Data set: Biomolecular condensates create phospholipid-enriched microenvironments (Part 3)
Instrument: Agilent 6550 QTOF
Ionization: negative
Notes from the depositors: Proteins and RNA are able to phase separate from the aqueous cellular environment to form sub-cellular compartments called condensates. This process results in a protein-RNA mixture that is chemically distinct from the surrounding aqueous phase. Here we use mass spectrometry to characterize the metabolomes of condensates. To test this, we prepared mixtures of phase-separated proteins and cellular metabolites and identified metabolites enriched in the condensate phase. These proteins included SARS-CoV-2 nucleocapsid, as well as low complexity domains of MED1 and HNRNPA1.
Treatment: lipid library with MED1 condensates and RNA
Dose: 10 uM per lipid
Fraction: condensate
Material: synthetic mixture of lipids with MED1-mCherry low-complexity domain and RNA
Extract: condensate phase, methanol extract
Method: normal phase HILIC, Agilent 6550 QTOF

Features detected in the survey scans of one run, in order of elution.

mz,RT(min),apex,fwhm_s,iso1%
100.004,0.76,3.6e4,13,-
919.227,0.76,3.1e4,11,-
143.082,0.77,4.1e4,14,-
223.134,0.77,4.0e4,15,-
276.998,0.77,2.6e4,7,-
72.993,0.79,4.3e4,15,-
130.993,0.79,4.0e4,15,-
621.130,0.79,3.6e4,12,-
157.123,0.79,3.5e4,15,-
102.951,0.87,3.2e4,5,-
443.953,0.89,4.5e4,10,-
222.885,0.89,3.6e4,20,-
321.210,0.89,3.6e4,10,-
279.163,0.89,3.0e4,7,-
620.875,0.90,3.7e4,5,-
400.896,0.90,3.4e4,4,-
217.929,0.92,4.5e4,9,-
436.961,1.00,4.0e4,20,-
425.257,1.00,3.3e4,14,-
267.147,1.00,3.0e4,11,-
437.955,1.02,3.7e4,19,-
381.233,1.04,4.2e4,20,-
665.391,1.04,3.7e4,13,-
421.942,1.05,3.8e4,19,-
441.252,1.05,3.3e4,12,-
146.986,1.17,2.7e4,11,-
323.169,1.17,2.4e4,6,-
396.146,1.19,3.7e4,7,-
410.161,1.19,3.3e4,7,-
307.158,1.19,3.3e4,12,-
417.074,1.19,3.1e4,9,-
282.040,1.19,2.5e4,6,-
245.987,1.19,2.2e4,12,-
332.000,1.19,1.7e4,6,-
124.986,1.20,4.5e4,10,-
499.102,1.20,3.1e4,9,-
298.035,1.20,2.6e4,6,-
335.189,1.20,2.0e4,4,-
363.221,1.20,2.0e4,4,-
197.049,1.22,3.4e4,8,-
